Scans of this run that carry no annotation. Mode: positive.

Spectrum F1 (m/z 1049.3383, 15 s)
(362.0968 159) / (365.1052 999) / (366.1083 139) / (367.1100 31) / (533.1549 51) / (533.6580 22)

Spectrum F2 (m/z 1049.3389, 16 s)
(362.0968 143) / (365.1052 999) / (366.1079 130) / (367.1105 26) / (533.1538 39)

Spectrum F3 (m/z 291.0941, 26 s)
(85.0264 46) / (109.0278 95) / (111.0433 51) / (127.0378 164) / (129.0640 63) / (164.0679 50) /
(184.0729 104) / (201.1011 69) / (247.1065 191) / (291.0935 999)

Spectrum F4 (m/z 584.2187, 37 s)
(203.0518 55) / (242.0956 48) / (243.1025 45) / (258.0678 45) / (259.0416 59) / (261.0266 53) /
(365.1052 999) / (366.1093 167) / (455.9877 52) / (558.0123 101)

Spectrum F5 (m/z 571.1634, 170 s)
(147.0444 147) / (377.1071 46) / (409.1061 48) / (427.1152 73) / (461.1206 43) / (509.1642 218) /
(510.1722 91) / (511.1366 71) / (571.1641 999)

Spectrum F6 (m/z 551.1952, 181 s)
(136.0744 23) / (407.1557 61) / (408.1572 36) / (419.1656 30) / (449.1671 43) / (489.1963 199) /
(490.1951 77) / (491.1747 101) / (551.1945 999)

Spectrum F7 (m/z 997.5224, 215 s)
(185.0892 38) / (185.1633 54) / (195.1108 33) / (204.0865 23) / (213.1580 39) / (324.1536 128) /
(342.2027 22) / (411.1866 52) / (413.2043 23) / (429.2331 34) / (437.2402 111) / (438.2424 31) /
(455.2114 56) / (472.2440 66) / (508.2772 30) / (524.2739 69) / (526.2871 48) / (536.3061 24) /
(551.2792 27) / (552.2657 61) / (569.2928 999) / (570.2961 297) / (571.2950 30) / (623.3394 26) /
(656.3288 185) / (657.3269 78) / (752.3804 40) / (785.3698 28) / (786.3607 23) / (847.4448 27) /
(865.4658 157) / (866.4673 89) / (867.4689 26) / (979.5001 24) / (980.5145 22) / (997.5195 379)

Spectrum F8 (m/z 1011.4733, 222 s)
(129.1035 46) / (141.0652 55) / (158.0911 229) / (173.1304 50) / (183.1513 163) / (186.0871 999) /
(204.0905 39) / (211.1422 91) / (226.1166 60) / (257.1595 92) / (267.1464 44) / (268.1273 167) /
(285.1559 991) / (286.1519 147) / (294.1810 60) / (312.1929 236) / (313.1934 39) / (462.2584 76) /
(872.0800 47) / (883.7732 55) / (884.0914 85) / (884.4287 88) / (884.7676 49) / (916.4239 87) /
(916.7482 78) / (917.0835 104) / (917.4203 62) / (917.7552 36) / (983.8669 35) / (997.4524 37) /
(1011.4744 124)

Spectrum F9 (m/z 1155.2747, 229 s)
(72.0809 49) / (129.1007 34) / (141.0667 26) / (158.0920 309) / (159.0944 41) / (169.0603 42) /
(183.1503 118) / (184.1532 24) / (186.0875 867) / (187.0890 87) / (211.1447 148) / (226.1182 116) /
(230.1503 32) / (257.1610 207) / (264.0975 60) / (267.1399 69) / (268.1317 115) / (268.1637 29) /
(274.0903 46) / (275.2073 23) / (285.1554 999) / (286.1611 165) / (294.1085 62) / (294.1820 32) /
(312.1204 34) / (312.1908 198) / (363.1620 32) / (365.1828 27) / (376.2513 25) / (383.2190 34) /
(393.1848 32) / (411.1851 24) / (523.3270 31) / (1005.4863 29) / (1101.2316 33) / (1155.2784 96)

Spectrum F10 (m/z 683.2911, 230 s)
(86.0960 14) / (97.0279 9) / (101.0704 8) / (102.0539 6) / (106.0283 7) / (120.0816 12) /
(129.1005 7) / (137.0978 7) / (166.0866 9) / (190.0522 7) / (220.0616 12) / (238.0715 27) /
(239.0757 9) / (265.1555 6) / (314.0741 22) / (317.0848 178) / (318.0894 23) / (341.1266 6) /
(343.1334 5) / (350.1313 10) / (389.1952 113) / (390.1968 25) / (683.2917 999)

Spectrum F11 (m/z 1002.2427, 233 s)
(72.0801 74) / (120.0821 82) / (129.1019 95) / (144.0673 42) / (147.1130 77) / (158.0910 458) /
(173.1324 38) / (183.1498 377) / (184.1552 43) / (186.0860 959) / (187.0862 53) / (204.0892 56) /
(211.1454 264) / (226.1221 132) / (230.1528 51) / (247.1351 42) / (248.1630 102) / (257.1658 176) /
(258.1638 38) / (267.1461 81) / (268.1300 187) / (268.1665 87) / (269.1332 49) / (274.0924 92) /
(285.1563 999) / (286.1598 147) / (292.1036 79) / (312.1920 367) / (313.1947 87) / (395.2255 47) /
(494.2976 56) / (551.2426 51) / (930.9446 72) / (931.2056 82) / (931.4471 55) / (931.7086 51)

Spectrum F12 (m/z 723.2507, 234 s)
(72.0805 21) / (97.0280 42) / (103.0385 27) / (109.0290 54) / (110.0714 35) / (127.0385 110) /
(136.0751 29) / (145.0507 87) / (147.0439 999) / (148.0464 150) / (159.0861 22) / (163.0792 30) /
(165.0559 68) / (167.0336 54) / (175.0248 22) / (186.0868 29) / (187.0751 24) / (199.0755 33) /
(215.0706 50) / (217.0362 21) / (217.0835 44) / (237.0746 32) / (253.1070 51) / (259.0446 87) /
(261.0775 72) / (279.0849 34) / (417.1555 21) / (585.1497 23) / (721.2420 27)

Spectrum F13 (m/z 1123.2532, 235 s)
(72.0825 81) / (110.0593 53) / (120.0814 50) / (141.0655 59) / (158.0930 492) / (159.0973 46) /
(183.1496 180) / (186.0876 857) / (187.0721 65) / (187.0885 77) / (204.0869 76) / (211.1450 219) /
(226.1200 103) / (248.1633 97) / (257.1618 137) / (264.1014 72) / (267.1476 86) / (268.1327 117) /
(268.1685 43) / (274.0925 49) / (285.1566 999) / (286.1603 120) / (294.1070 103) / (294.1809 44) /
(312.1923 118) / (330.1318 69) / (382.2113 51) / (393.1802 96) / (395.2302 114) / (494.2977 40) /
(724.3983 41) / (998.1997 56) / (1052.2144 59) / (1072.2101 40) / (1118.7495 49) / (1119.8694 46)

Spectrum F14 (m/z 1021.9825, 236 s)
(70.0658 35) / (72.0800 50) / (120.0796 34) / (129.1041 69) / (138.0560 36) / (141.0666 44) /
(144.0657 41) / (158.0914 350) / (159.0936 38) / (183.1494 171) / (186.0875 635) / (187.0879 40) /
(204.0831 46) / (211.1445 227) / (226.1213 106) / (248.1606 67) / (257.1614 135) / (263.1380 32) /
(267.1486 31) / (268.1313 105) / (274.0938 62) / (285.1562 999) / (286.1606 120) / (287.1591 50) /
(312.1928 167) / (395.2307 78) / (411.2678 40) / (922.4529 48) / (950.7075 43) / (950.9431 55) /
(951.2097 68) / (951.4537 52) / (986.8148 46) / (1019.1597 69) / (1019.4871 58) / (1021.9877 41)

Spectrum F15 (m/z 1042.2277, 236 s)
(70.0667 42) / (72.0810 43) / (86.0969 30) / (120.0800 23) / (129.1026 60) / (141.0678 61) /
(147.1132 34) / (158.0928 361) / (159.0939 32) / (183.1500 224) / (184.1518 24) / (186.0876 841) /
(187.0887 78) / (211.1453 200) / (212.1471 23) / (215.1384 34) / (226.1198 109) / (230.1521 29) /
(248.1610 101) / (257.1631 120) / (267.1462 75) / (268.1305 133) / (285.1569 999) / (286.1594 133) /
(294.1809 21) / (312.1947 171) / (313.1991 35) / (395.2319 105) / (396.2330 27) / (494.3023 57) /
(946.4359 45) / (970.6810 24) / (970.9409 75) / (971.1898 62) / (971.4434 46) / (971.6946 26)

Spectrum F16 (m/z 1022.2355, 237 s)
(70.0658 66) / (72.0802 40) / (113.0737 38) / (129.1022 112) / (147.1105 37) / (158.0930 348) /
(159.0993 43) / (167.0334 51) / (183.1508 250) / (184.1545 54) / (186.0882 819) / (187.0878 69) /
(211.1442 158) / (212.1519 47) / (226.1155 110) / (248.1628 79) / (257.1601 104) / (263.1401 44) /
(267.1476 60) / (268.1298 133) / (268.1707 37) / (274.0933 103) / (285.1570 999) / (286.1571 141) /
(312.1922 152) / (395.2297 93) / (396.2274 55) / (494.2976 48) / (926.7117 57) / (950.9418 82) /
(951.1964 155) / (951.9445 64) / (997.5157 40) / (1018.7966 39) / (1019.1452 48) / (1019.4854 39)

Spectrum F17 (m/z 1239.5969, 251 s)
(126.0556 218) / (138.0549 271) / (144.0669 125) / (167.0342 155) / (168.0662 137) / (179.0360 80) /
(186.0769 446) / (197.0452 149) / (204.0873 754) / (205.0897 88) / (256.0837 119) / (274.0934 999) /
(275.0982 130) / (292.1045 521) / (316.1045 90) / (366.1410 270) / (476.1391 96) / (478.2549 116) /
(495.1868 166) / (576.1736 92) / (577.2620 77) / (595.2779 185) / (596.2842 86) / (657.2365 103) /
(675.2409 98) / (693.2557 360) / (694.2565 85) / (705.3782 144) / (708.3616 87) / (806.3425 103) /
(837.4021 93) / (924.4374 150) / (935.3797 135) / (1004.4090 108) / (1022.4153 216) / (1023.4158 103)

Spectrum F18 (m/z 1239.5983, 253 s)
(84.0444 39) / (121.0287 72) / (126.0548 239) / (138.0550 130) / (144.0657 121) / (167.0341 159) /
(168.0664 129) / (179.0347 53) / (186.0769 336) / (197.0453 105) / (204.0875 634) / (205.0889 53) /
(214.0728 55) / (215.0545 51) / (228.1319 31) / (256.0815 79) / (274.0936 999) / (275.0973 117) /
(290.1717 32) / (292.1037 447) / (293.1057 68) / (314.0881 46) / (316.1047 53) / (366.1413 208) /
(476.1428 63) / (478.2533 57) / (495.1853 144) / (595.2768 44) / (657.2392 68) / (675.2432 32) /
(693.2551 65) / (705.3798 39) / (708.3612 45) / (924.4343 40) / (1022.4194 50) / (1023.4230 34)

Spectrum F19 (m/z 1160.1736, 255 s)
(121.0285 54) / (126.0547 251) / (138.0549 130) / (144.0658 161) / (167.0338 161) / (168.0655 63) /
(179.0341 75) / (186.0762 404) / (187.0776 60) / (196.0621 35) / (197.0448 103) / (204.0873 724) /
(205.0901 77) / (214.0687 36) / (256.0843 73) / (274.0933 999) / (275.0982 106) / (284.1258 40) /
(292.1046 452) / (293.1057 61) / (314.0834 49) / (316.1036 74) / (366.1411 198) / (476.1435 53) /
(495.1838 149) / (657.2380 81) / (658.2433 32) / (884.4443 32) / (983.5229 63) / (984.5286 40) /
(1094.5216 51) / (1095.1974 33) / (1127.5208 75) / (1127.8485 40) / (1128.1938 37) / (1160.1732 165)

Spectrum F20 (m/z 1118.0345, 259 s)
(84.0439 31) / (86.0968 58) / (121.0281 77) / (126.0545 302) / (138.0545 167) / (144.0664 119) /
(151.0395 33) / (167.0354 111) / (168.0660 88) / (179.0340 80) / (186.0768 325) / (187.0764 32) /
(196.0581 39) / (197.0453 126) / (199.1825 38) / (203.0855 50) / (204.0875 688) / (205.0897 72) /
(214.0700 46) / (215.0569 43) / (243.1431 35) / (256.0832 100) / (274.0929 999) / (275.0975 103) /
(292.1035 446) / (293.1067 51) / (314.0880 47) / (316.1046 128) / (316.1700 35) / (334.1172 40) /
(366.1412 135) / (367.1450 31) / (476.1393 60) / (495.1835 170) / (657.2378 63) / (739.3924 31)

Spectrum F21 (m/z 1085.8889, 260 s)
(86.0975 58) / (121.0277 53) / (126.0551 186) / (138.0564 121) / (144.0662 119) / (167.0343 147) /
(168.0656 68) / (179.0338 69) / (186.0763 224) / (189.1244 31) / (196.0621 31) / (197.0457 101) /
(203.0865 53) / (204.0874 471) / (205.0905 47) / (214.0727 47) / (215.0569 53) / (227.1036 28) /
(232.0813 34) / (256.0837 97) / (274.0938 999) / (275.0973 110) / (292.1046 430) / (293.1064 62) /
(314.0852 38) / (316.1053 54) / (366.1406 104) / (476.1400 55) / (495.1867 169) / (496.1864 51) /
(657.2352 63) / (708.0551 30) / (708.3881 27) / (797.9385 32) / (860.4659 41) / (948.3342 27)

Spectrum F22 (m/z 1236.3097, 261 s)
(86.0966 28) / (121.0286 50) / (126.0549 220) / (138.0553 106) / (144.0660 106) / (167.0352 110) /
(168.0662 75) / (173.0924 26) / (179.0349 64) / (186.0769 288) / (189.1239 30) / (196.0611 28) /
(197.0455 98) / (203.0860 26) / (204.0874 539) / (205.0910 51) / (214.0727 34) / (215.0562 40) /
(232.0826 34) / (256.0832 80) / (274.0937 999) / (275.0966 127) / (290.1714 27) / (292.1040 450) /
(293.1080 64) / (316.1040 34) / (366.1428 113) / (476.1431 27) / (478.2546 36) / (495.1855 241) /
(496.1904 46) / (657.2393 91) / (658.2420 26) / (705.3820 27) / (860.4634 32) / (948.3334 41)

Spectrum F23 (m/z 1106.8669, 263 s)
(86.0974 49) / (121.0280 80) / (126.0549 280) / (138.0550 164) / (144.0664 133) / (167.0340 140) /
(168.0660 119) / (179.0349 88) / (186.0771 307) / (187.0789 38) / (189.1243 50) / (196.0618 38) /
(197.0452 112) / (199.1073 45) / (203.0867 60) / (204.0875 580) / (205.0907 66) / (214.0725 50) /
(215.0569 52) / (232.0839 39) / (256.0826 89) / (274.0935 999) / (275.0970 125) / (292.1038 458) /
(293.1087 74) / (316.1049 99) / (366.1414 88) / (476.1443 34) / (478.2547 34) / (495.1850 144) /
(496.1867 44) / (657.2410 50) / (708.3948 33) / (860.4684 44) / (983.5332 32) / (1106.8635 89)

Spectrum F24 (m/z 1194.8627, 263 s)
(86.0969 29) / (121.0292 37) / (126.0553 233) / (138.0544 134) / (144.0663 121) / (167.0344 120) /
(168.0669 69) / (173.0927 31) / (179.0350 60) / (186.0769 299) / (189.1259 40) / (196.0612 35) /
(197.0454 89) / (203.0851 36) / (204.0872 598) / (205.0903 61) / (214.0723 31) / (215.0549 52) /
(232.0837 36) / (256.0824 73) / (274.0934 999) / (275.0962 107) / (290.1714 31) / (292.1041 448) /
(293.1062 58) / (316.1034 41) / (324.1594 29) / (366.1426 139) / (476.1432 26) / (478.2510 26) /
(495.1851 184) / (496.1911 25) / (657.2363 93) / (660.8452 32) / (705.3809 33) / (860.4592 25)

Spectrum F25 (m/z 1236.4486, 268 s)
(86.0958 28) / (121.0284 65) / (126.0550 243) / (138.0556 88) / (144.0661 115) / (167.0337 116) /
(168.0657 74) / (179.0338 70) / (186.0765 260) / (189.1240 41) / (196.0608 29) / (197.0448 112) /
(203.0859 44) / (204.0873 573) / (205.0896 47) / (214.0720 38) / (215.0555 50) / (232.0830 38) /
(238.0720 26) / (256.0829 77) / (274.0937 999) / (275.0962 129) / (290.1738 25) / (292.1037 400) /
(293.1072 54) / (316.1052 46) / (366.1429 100) / (476.1422 37) / (495.1864 196) / (496.1869 48) /
(540.2923 30) / (657.2362 88) / (797.9439 25) / (798.4395 25) / (860.7881 26) / (948.3382 39)

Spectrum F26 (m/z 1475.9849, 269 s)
(86.0967 59) / (126.0550 46) / (133.0604 133) / (168.0670 41) / (186.0767 82) / (203.0850 79) /
(204.0873 170) / (227.1022 58) / (246.1449 160) / (274.0936 186) / (275.0961 44) / (292.1036 108) /
(324.1568 198) / (366.1409 44) / (409.2484 55) / (411.1911 79) / (437.2424 139) / (472.2401 101) /
(495.1844 40) / (524.2757 56) / (552.2729 72) / (569.2970 999) / (570.2994 327) / (571.3019 61) /
(653.3270 39) / (656.3288 242) / (657.3331 75) / (785.3709 53) / (797.9456 43) / (798.4441 42) /
(898.4614 71) / (1118.1232 39) / (1289.6997 40) / (1290.1976 66) / (1290.6902 53) / (1475.9784 66)

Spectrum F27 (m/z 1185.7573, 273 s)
(86.0970 999) / (171.0765 570) / (171.1126 489) / (173.0929 580) / (181.0974 410) / (189.1246 754) /
(198.0896 415) / (199.1094 749) / (203.0853 992) / (216.0994 575) / (227.1037 563) / (242.1152 419) /
(243.1337 407) / (274.0962 786) / (290.1723 547) / (311.1724 514) / (324.1566 652) / (329.1833 721) /
(343.1631 562) / (369.1792 738) / (377.2061 499) / (387.1904 463) / (437.2400 425) / (478.2538 850) /
(500.2416 501) / (509.2712 413) / (540.2975 675) / (569.2997 518) / (660.8474 723) / (661.3448 410) /
(705.3870 468) / (879.4638 571) / (962.4996 582) / (968.1665 552) / (968.4956 752) / (968.8333 688)

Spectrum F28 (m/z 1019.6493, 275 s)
(86.0965 957) / (102.0553 293) / (118.0862 368) / (171.0750 484) / (171.1132 500) / (173.0918 482) /
(181.0982 415) / (187.1446 389) / (189.1239 999) / (198.0874 374) / (199.1073 763) / (201.1243 310) /
(203.0853 752) / (215.1403 324) / (216.0985 380) / (227.1037 472) / (243.1357 283) / (268.1311 339) /
(274.1000 437) / (311.1730 421) / (316.1703 450) / (324.1569 816) / (326.1742 349) / (329.1836 498) /
(345.1425 307) / (369.1779 458) / (426.2383 300) / (437.2417 435) / (500.2403 414) / (540.2926 490) /
(551.2834 293) / (599.3023 288) / (652.3330 321) / (660.8466 315) / (739.3812 467) / (968.4944 357)

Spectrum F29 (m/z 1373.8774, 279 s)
(86.0969 584) / (171.0777 389) / (173.0923 607) / (186.0778 361) / (189.1234 892) / (199.1088 440) /
(203.0850 959) / (204.0871 797) / (228.1358 502) / (243.1361 371) / (272.1256 405) / (274.0938 999) /
(290.1720 662) / (292.1041 441) / (316.1689 583) / (324.1561 462) / (329.1836 461) / (361.1750 353) /
(377.2064 415) / (437.2460 566) / (442.2329 400) / (460.2417 378) / (478.2536 674) / (500.2399 399) /
(540.2928 666) / (540.7884 364) / (577.3195 448) / (616.3180 428) / (660.8476 987) / (661.3506 774) /
(705.3826 551) / (739.3845 494) / (739.8844 408) / (751.4041 425) / (797.9402 560) / (798.4393 501)

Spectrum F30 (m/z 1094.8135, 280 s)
(86.0974 104) / (121.0271 90) / (126.0545 223) / (138.0543 210) / (144.0647 115) / (167.0349 163) /
(168.0656 72) / (181.0981 67) / (186.0766 300) / (197.0447 157) / (198.0874 70) / (199.1080 90) /
(203.0867 165) / (204.0859 574) / (214.0720 87) / (215.0569 68) / (228.1345 69) / (256.0824 119) /
(274.0933 999) / (275.0981 144) / (292.1042 434) / (293.1065 95) / (300.1538 59) / (316.1700 78) /
(329.1850 68) / (366.1414 81) / (476.1423 63) / (495.1859 193) / (640.3620 62) / (657.2379 85) /
(708.0511 85) / (739.4037 61) / (797.9337 66) / (798.4450 67) / (860.4587 71) / (1061.5817 63)

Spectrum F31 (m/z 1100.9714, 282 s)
(86.0969 93) / (126.0544 226) / (138.0547 100) / (144.0659 140) / (167.0355 163) / (168.0654 115) /
(171.1137 69) / (175.0904 57) / (179.0352 64) / (186.0765 366) / (197.0445 113) / (199.1082 84) /
(203.0849 88) / (204.0872 471) / (205.0913 74) / (215.0572 75) / (256.0816 86) / (272.1273 56) /
(274.0930 999) / (275.0958 114) / (290.1719 56) / (292.1046 383) / (316.1031 67) / (316.1689 73) /
(324.1546 73) / (495.1837 206) / (657.2390 65) / (702.0473 83) / (707.7239 57) / (708.0555 72) /
(708.3815 59) / (739.3936 59) / (798.4420 76) / (860.1249 67) / (860.4597 75) / (860.7963 58)

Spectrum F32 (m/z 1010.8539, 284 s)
(86.0960 281) / (121.0274 98) / (126.0549 252) / (138.0544 186) / (144.0665 163) / (167.0342 162) /
(168.0639 95) / (171.0769 99) / (171.1126 101) / (173.0920 83) / (179.0335 86) / (186.0759 294) /
(189.1251 86) / (197.0448 140) / (199.1084 145) / (203.0849 129) / (204.0870 544) / (228.1339 90) /
(246.1450 82) / (256.0830 93) / (274.0940 999) / (275.0971 158) / (284.1258 211) / (292.1038 315) /
(314.0857 84) / (366.1403 133) / (369.1763 86) / (397.2094 134) / (402.2488 125) / (476.1396 83) /
(495.1867 92) / (503.2971 146) / (703.4092 83) / (884.4492 82) / (983.5204 305) / (984.5258 147)

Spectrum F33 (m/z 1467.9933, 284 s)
(86.0964 67) / (126.0546 39) / (133.0616 65) / (138.0549 28) / (144.0660 29) / (168.0664 27) /
(186.0768 67) / (203.0847 31) / (204.0873 147) / (227.1029 53) / (246.1441 139) / (274.0917 135) /
(292.1027 84) / (316.1686 49) / (324.1559 198) / (366.1416 32) / (409.2472 47) / (411.1908 45) /
(437.2412 120) / (438.2389 41) / (472.2427 96) / (473.2431 42) / (524.2739 59) / (552.2739 42) /
(569.2957 999) / (570.2987 278) / (571.3055 68) / (656.3269 179) / (657.3298 63) / (785.3690 62) /
(786.3745 31) / (797.9362 40) / (898.4528 49) / (1290.1886 65) / (1290.6774 28) / (1467.9944 79)

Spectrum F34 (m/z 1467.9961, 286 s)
(86.0963 31) / (133.0605 76) / (199.1073 35) / (203.0853 62) / (204.0869 59) / (227.1045 67) /
(246.1462 106) / (274.0929 65) / (316.1707 41) / (324.1556 218) / (325.1591 42) / (326.1735 32) /
(340.1868 34) / (409.2450 52) / (411.1885 47) / (437.2418 152) / (438.2456 44) / (472.2415 92) /
(524.2739 63) / (551.2835 36) / (552.2733 58) / (569.2963 999) / (570.2979 277) / (571.3018 59) /
(653.3183 26) / (656.3282 223) / (657.3334 68) / (785.3738 57) / (797.9370 34) / (798.4390 32) /
(898.4598 55) / (1118.1177 34) / (1289.6891 39) / (1290.1915 60) / (1290.6873 58) / (1467.9904 58)

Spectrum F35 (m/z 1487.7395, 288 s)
(86.0964 300) / (126.0540 184) / (133.0607 158) / (138.0543 340) / (167.0342 147) / (168.0643 157) /
(171.1129 137) / (173.0922 159) / (186.0764 359) / (189.1237 164) / (199.1064 134) / (203.0848 331) /
(204.0877 735) / (274.0938 834) / (290.1750 133) / (292.1054 457) / (293.1112 165) / (324.1565 370) /
(326.1733 159) / (329.1818 141) / (366.1446 181) / (377.2107 162) / (437.2408 366) / (438.2375 151) /
(478.2533 304) / (495.1841 164) / (552.2783 181) / (569.2953 999) / (570.2960 212) / (656.3261 227) /
(657.2385 133) / (660.8461 158) / (705.3842 194) / (739.3938 229) / (739.8878 150) / (1455.7797 237)

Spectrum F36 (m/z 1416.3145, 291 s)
(171.0789 324) / (171.1126 292) / (173.0920 553) / (189.1237 751) / (199.1076 414) / (203.0859 408) /
(204.0869 380) / (243.1346 299) / (272.1646 303) / (274.0933 434) / (290.1703 494) / (316.1701 340) /
(324.1559 440) / (326.1724 494) / (329.1832 348) / (343.1610 332) / (361.1727 366) / (377.2058 571) /
(437.2404 568) / (441.2365 354) / (460.2404 332) / (478.2538 999) / (540.2965 400) / (577.3271 346) /
(616.3206 313) / (625.3272 312) / (660.8452 721) / (661.3475 795) / (705.3777 914) / (706.3795 343) /
(739.3766 343) / (751.4016 320) / (880.4514 309) / (962.5137 287) / (978.5280 296) / (1079.5825 290)

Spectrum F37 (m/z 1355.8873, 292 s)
(86.0959 511) / (171.0762 412) / (171.1132 393) / (173.0925 560) / (189.1233 764) / (199.1086 583) /
(203.0852 929) / (227.1034 424) / (228.1342 435) / (243.1338 402) / (290.1708 652) / (316.1703 583) /
(324.1569 425) / (326.1730 479) / (329.1823 577) / (369.1784 493) / (377.2049 513) / (437.2420 449) /
(441.2381 598) / (442.2358 424) / (460.2442 380) / (478.2531 999) / (512.2710 441) / (540.2935 610) /
(577.3200 394) / (660.8477 582) / (661.3476 656) / (705.3781 803) / (739.3823 596) / (797.9366 435) /
(798.4393 724) / (860.4617 744) / (860.7957 592) / (1289.6902 386) / (1290.1879 682) / (1290.6879 561)

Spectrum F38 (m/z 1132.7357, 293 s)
(86.0961 765) / (171.1123 382) / (173.0935 304) / (189.1237 403) / (198.0874 317) / (199.1079 650) /
(203.0852 999) / (204.0875 305) / (227.1042 334) / (228.1361 341) / (274.0971 585) / (316.1694 405) /
(329.1830 341) / (369.1774 311) / (426.2341 323) / (478.2524 279) / (674.3718 291) / (701.7172 438) /
(702.0529 524) / (702.3835 391) / (707.7192 495) / (708.0536 754) / (708.3824 410) / (739.3893 506) /
(739.8838 368) / (740.3868 345) / (769.0964 291) / (769.4250 271) / (797.9376 682) / (798.4393 542) /
(860.1282 651) / (860.4597 898) / (860.7982 867) / (861.1227 502) / (953.5286 321) / (1061.5764 380)

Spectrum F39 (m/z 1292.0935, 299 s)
(126.0535 360) / (183.1486 259) / (197.1279 542) / (204.0860 355) / (217.1350 329) / (226.1192 322) /
(227.1041 271) / (245.1285 336) / (274.0923 990) / (281.1292 286) / (292.1028 402) / (296.1983 828) /
(308.1993 322) / (326.1730 259) / (337.2253 846) / (340.1656 826) / (365.2178 625) / (394.2098 281) /
(395.2674 381) / (409.2449 514) / (425.2515 356) / (453.2489 673) / (454.2473 253) / (455.2678 315) /
(537.3004 342) / (583.3260 514) / (609.3444 325) / (638.3526 999) / (639.3527 274) / (864.4600 264) /
(1032.6205 401) / (1033.6212 315) / (1106.2881 253) / (1142.1200 282) / (1142.6223 609) / (1143.1320 378)

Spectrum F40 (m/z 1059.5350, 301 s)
(85.0287 47) / (111.0434 123) / (127.0395 58) / (136.0760 109) / (171.0650 999) / (172.0699 111) /
(183.1512 46) / (197.1287 70) / (204.0877 82) / (217.1339 90) / (226.1185 69) / (231.0862 455) /
(232.0864 78) / (245.1290 59) / (274.0929 78) / (281.1235 53) / (292.1005 45) / (296.1962 55) /
(299.1372 51) / (308.1982 57) / (312.1639 48) / (337.2258 61) / (340.1645 135) / (342.1783 65) /
(365.2176 58) / (395.2659 64) / (437.3409 44) / (455.3516 52) / (537.3011 43) / (583.3313 88) /
(609.3362 44) / (638.3570 92) / (884.4478 85) / (983.5164 45) / (1032.6117 84) / (1033.6073 51)

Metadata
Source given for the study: food metagenome
Mass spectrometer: maXis
Sample: method: C18 RP-UHPLC maXis positive; extract: methanol; material: ready-to-use supplementary food
Project: Peanut powders and RUSF
Accession: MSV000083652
